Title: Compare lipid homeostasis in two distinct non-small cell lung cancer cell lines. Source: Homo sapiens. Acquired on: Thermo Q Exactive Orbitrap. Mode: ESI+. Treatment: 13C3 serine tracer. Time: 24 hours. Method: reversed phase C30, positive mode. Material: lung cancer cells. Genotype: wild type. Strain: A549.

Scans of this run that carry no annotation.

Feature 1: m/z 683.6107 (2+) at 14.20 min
strong (>30%): 100.1119 381.3829 382.3864 383.3898 384.3254 647.6345
medium (5-30%): 101.1152 105.0695 117.1385 365.3589

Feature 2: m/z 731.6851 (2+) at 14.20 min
strong (>30%): 105.0700 384.3260 385.3302 386.3409 387.3445
medium (5-30%): 106.0733 401.3503 402.3559 403.3700 404.3699

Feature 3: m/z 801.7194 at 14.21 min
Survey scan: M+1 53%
strong (>30%): 101.1071 219.1740
medium (5-30%): 55.9781 109.0194 135.9063 192.1518 633.4538 689.3508

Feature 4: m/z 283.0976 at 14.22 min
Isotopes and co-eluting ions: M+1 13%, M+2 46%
strong (>30%): 191.0240 283.0971
medium (5-30%): 57.0701 121.1014
weak (<5%): 53.9595

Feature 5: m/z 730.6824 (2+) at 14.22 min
strong (>30%): 105.0696 384.3253 386.3413 401.3513 403.3680
medium (5-30%): 117.0695 122.0960 131.0855 355.2987 667.6183

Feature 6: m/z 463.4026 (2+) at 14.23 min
strong (>30%): 109.6513 121.1078 205.4231 211.4380 217.5546 224.7053 250.6369 251.7549 336.3254 400.3214

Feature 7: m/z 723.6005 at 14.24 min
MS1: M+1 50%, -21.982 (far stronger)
strong (>30%): 723.6005
weak (<5%): 59.0492 91.9902 174.0559 204.8352 215.8515 319.3133 355.6860

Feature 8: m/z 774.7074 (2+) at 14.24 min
strong (>30%): 74.0963
medium (5-30%): 240.3380 384.3250 401.3515 411.3359 666.5804 695.0976
weak (<5%): 138.3783 427.1990 588.8282

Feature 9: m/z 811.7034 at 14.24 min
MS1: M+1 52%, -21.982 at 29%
strong (>30%): 111.0915
weak (<5%): 91.9984

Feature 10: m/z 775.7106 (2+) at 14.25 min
strong (>30%): 74.0964
medium (5-30%): 62.5005 75.1001 105.9210 111.0917 113.3532 125.4875 157.2622 172.2222 214.7853

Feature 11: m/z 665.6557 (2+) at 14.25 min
strong (>30%): 100.1120 381.3832 383.4000 384.3251 647.6453
medium (5-30%): 105.0698 117.1389 131.0853 364.3551 366.3727

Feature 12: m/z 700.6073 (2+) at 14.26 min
strong (>30%): 85.6349 91.9923 105.0701 106.0733 123.1280 152.7208 170.3979 182.2263 384.3238 385.3286

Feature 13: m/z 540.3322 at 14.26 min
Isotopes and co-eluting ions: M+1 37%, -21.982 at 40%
strong (>30%): 51.9067 54.0307 231.2593 232.1078

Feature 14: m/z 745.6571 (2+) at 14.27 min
strong (>30%): 384.3253 401.3534
medium (5-30%): 105.0699 131.0853 145.1013 215.3973 355.2995 385.3286 402.3538 665.5967

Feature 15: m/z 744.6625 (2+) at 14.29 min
strong (>30%): 105.0698 382.3079 384.3263 399.3355 401.3527 417.3460
medium (5-30%): 122.0964 131.0858 228.0025 386.3401

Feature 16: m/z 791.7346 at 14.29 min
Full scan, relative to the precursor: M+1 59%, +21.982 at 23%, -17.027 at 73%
strong (>30%): 111.0916
weak (<5%): 72.0806 132.8605 173.9062 361.8662 443.6713 572.6663 740.1025

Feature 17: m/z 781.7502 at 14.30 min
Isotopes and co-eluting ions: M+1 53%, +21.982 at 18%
strong (>30%): 101.1072
medium (5-30%): 174.1640 241.0401 685.5031

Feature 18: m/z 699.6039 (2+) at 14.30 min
strong (>30%): 105.0698 382.3102 384.3244 399.3366 401.3507 417.3470
medium (5-30%): 117.2258 122.0960 283.0431 400.3208

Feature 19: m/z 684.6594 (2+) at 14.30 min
strong (>30%): 100.1121 101.1153 105.0696 382.3864 383.3898 384.3262 384.3905 385.3286 648.6348
medium (5-30%): 131.0855

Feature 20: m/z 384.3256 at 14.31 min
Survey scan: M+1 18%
strong (>30%): 59.0492 73.0283 103.0752 121.0656 141.9519 208.8605

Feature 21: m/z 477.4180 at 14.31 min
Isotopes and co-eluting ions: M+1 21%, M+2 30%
strong (>30%): 51.6399 66.1972 83.0851 90.3053 100.5467 110.7496 142.4414 249.4606 266.2330 414.4454

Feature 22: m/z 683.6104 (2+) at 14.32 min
strong (>30%): 100.1119 381.3834 382.3867 383.3898 384.3251 647.6345
medium (5-30%): 101.1153 117.1385 365.3596 366.3636

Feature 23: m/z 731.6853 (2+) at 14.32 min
strong (>30%): 105.0697 384.3258 385.3263 386.3414 387.3446
medium (5-30%): 131.0858 401.3550 402.3543 403.3680 404.3745

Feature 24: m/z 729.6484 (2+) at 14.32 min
strong (>30%): 105.0698 384.3253 401.3519 412.3567
medium (5-30%): 91.9981 117.0697 131.0856 355.2986 429.3837 438.5346

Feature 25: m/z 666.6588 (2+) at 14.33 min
strong (>30%): 100.1118 382.3857 383.3987 384.4021 648.6526
medium (5-30%): 74.5880 120.7606 538.8652 609.2218 687.7072

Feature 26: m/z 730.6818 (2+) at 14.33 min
strong (>30%): 105.0697 384.3251 386.3411
medium (5-30%): 117.0697 122.0963 131.0853 355.2978 401.3531 403.3692 667.6105

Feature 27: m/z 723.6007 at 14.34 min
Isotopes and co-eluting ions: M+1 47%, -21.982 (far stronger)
strong (>30%): 723.5996
weak (<5%): 191.2181 258.7351 357.2742 396.6555 400.0615 510.4572 569.9963

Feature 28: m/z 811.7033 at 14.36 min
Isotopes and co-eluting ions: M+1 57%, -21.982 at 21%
strong (>30%): 111.0915

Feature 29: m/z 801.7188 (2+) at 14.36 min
strong (>30%): 101.1072 219.1741
medium (5-30%): 120.2973 138.7909 139.8873 145.7653 246.7614 272.6357 376.4997 805.7834

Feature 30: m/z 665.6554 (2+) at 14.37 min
strong (>30%): 100.1121 381.3825 383.3972 384.3252 647.6454
medium (5-30%): 105.0698 117.0698 117.1386 364.3574 366.3723
